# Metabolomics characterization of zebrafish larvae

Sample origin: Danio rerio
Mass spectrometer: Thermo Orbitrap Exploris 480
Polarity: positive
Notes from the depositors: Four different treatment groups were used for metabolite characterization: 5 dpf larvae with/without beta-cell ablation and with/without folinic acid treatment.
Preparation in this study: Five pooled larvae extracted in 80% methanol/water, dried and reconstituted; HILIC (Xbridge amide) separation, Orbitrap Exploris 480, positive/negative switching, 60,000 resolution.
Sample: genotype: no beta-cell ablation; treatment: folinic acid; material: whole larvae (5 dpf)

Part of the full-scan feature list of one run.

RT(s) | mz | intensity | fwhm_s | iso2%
165 | 174.149 | 2.9e5 | 4 | -
165 | 256.191 | 2.4e5 | 3 | -
165 | 297.036 | 2.3e5 | 4 | -
165 | 210.170 | 2.0e5 | 5 | -
165 | 796.512 | 1.9e5 | 5 | -
165 | 653.428 | 1.8e5 | 6 | -
165 | 218.139 | 1.6e5 | 3 | -
165 | 201.112 | 1.6e5 | 3 | -
165 | 675.942 | 1.4e5 | 5 | -
165 | 492.326 | 1.1e5 | 6 | -
165 | 274.165 | 9.1e4 | 11 | -
165 | 197.154 | 7.8e4 | 5 | -
166 | 663.769 | 5.9e5 | 6 | -
166 | 259.154 | 3.4e5 | 4 | -
166 | 307.071 | 2.0e5 | 3 | -
166 | 768.481 | 2.0e5 | 5 | -
166 | 313.075 | 1.8e5 | 9 | -
166 | 294.155 | 1.5e5 | 3 | -
166 | 215.128 | 1.5e5 | 5 | -
166 | 281.196 | 1.4e5 | 4 | -
166 | 294.191 | 1.4e5 | 3 | -
166 | 277.165 | 1.3e5 | 4 | -
166 | 793.581 | 1.3e5 | 9 | -
166 | 280.049 | 1.2e5 | 3 | -
166 | 313.086 | 1.1e5 | 3 | -
166 | 149.023 | 9.8e4 | 16 | -
166 | 208.097 | 8.7e4 | 3 | -
167 | 678.444 | 5.9e5 | 4 | -
167 | 159.113 | 5.8e5 | 5 | -
167 | 693.120 | 5.1e5 | 5 | -
167 | 724.455 | 5.0e5 | 5 | -
167 | 468.213 | 3.6e5 | 4 | -
167 | 416.155 | 3.5e5 | 4 | -
167 | 850.519 | 3.5e5 | 6 | -
167 | 388.227 | 3.2e5 | 7 | -
167 | 708.424 | 2.8e5 | 5 | -
167 | 722.439 | 2.6e5 | 4 | -
167 | 556.254 | 2.5e5 | 5 | -
167 | 472.281 | 2.2e5 | 5 | -
167 | 596.127 | 2.1e5 | 4 | -
167 | 532.312 | 1.7e5 | 3 | -
167 | 305.153 | 1.5e5 | 3 | -
167 | 156.138 | 1.0e5 | 4 | -
167 | 564.154 | 9.0e4 | 3 | -
167 | 604.539 | 8.3e4 | 4 | -
167 | 213.148 | 8.2e4 | 7 | -
167 | 820.476 | 6.9e5 | 4 | 21
167 | 707.795 | 4.0e5 | 5 | -
167 | 557.619 | 3.9e5 | 5 | -
167 | 285.221 | 3.5e5 | 15 | -
167 | 302.171 | 3.1e5 | 5 | -
167 | 463.129 | 2.6e5 | 3 | -
167 | 546.863 | 2.5e5 | 4 | -
167 | 535.605 | 2.4e5 | 4 | -
167 | 697.454 | 2.2e5 | 5 | -
167 | 260.149 | 2.1e5 | 4 | -
167 | 342.249 | 2.0e5 | 5 | -
167 | 348.126 | 2.0e5 | 5 | -
167 | 552.293 | 1.6e5 | 4 | -
167 | 225.112 | 1.5e5 | 5 | -
167 | 165.091 | 1.5e5 | 11 | -
167 | 281.086 | 1.4e5 | 7 | -
167 | 219.113 | 1.4e5 | 6 | -
167 | 366.137 | 1.1e5 | 3 | -
167 | 514.322 | 9.4e4 | 3 | -
167 | 208.133 | 9.3e4 | 3 | -
167 | 429.297 | 8.5e4 | 5 | -
168 | 366.202 | 3.7e5 | 4 | -
168 | 557.368 | 3.5e5 | 5 | -
168 | 309.052 | 3.4e5 | 4 | -
168 | 546.613 | 3.3e5 | 5 | -
168 | 222.070 | 3.3e5 | 4 | -
168 | 565.139 | 2.9e5 | 4 | -
168 | 245.059 | 2.7e5 | 4 | -
168 | 834.489 | 2.4e5 | 4 | -
168 | 737.146 | 2.2e5 | 5 | -
168 | 535.355 | 2.1e5 | 5 | -
168 | 675.441 | 2.1e5 | 7 | -
168 | 756.481 | 2.1e5 | 4 | -
168 | 247.111 | 1.9e5 | 3 | -
168 | 448.191 | 1.9e5 | 3 | -
168 | 363.220 | 1.2e5 | 3 | -
168 | 558.120 | 1.1e5 | 4 | -
168 | 770.496 | 1.0e5 | 3 | -
168 | 386.275 | 9.7e4 | 3 | -
169 | 752.486 | 7.3e5 | 5 | -
169 | 722.472 | 3.7e5 | 4 | -
169 | 719.466 | 3.0e5 | 4 | -
169 | 841.715 | 2.9e5 | 4 | -
169 | 568.374 | 2.9e5 | 4 | -
169 | 579.632 | 2.8e5 | 5 | -
169 | 579.381 | 2.7e5 | 5 | -
169 | 763.492 | 2.6e5 | 4 | -
169 | 702.471 | 2.3e5 | 6 | -
169 | 601.896 | 2.2e5 | 3 | -
169 | 741.480 | 2.0e5 | 5 | -
169 | 766.831 | 1.9e5 | 3 | -
169 | 751.822 | 1.9e5 | 5 | -
169 | 296.170 | 1.6e5 | 4 | -
169 | 843.730 | 1.6e5 | 3 | -
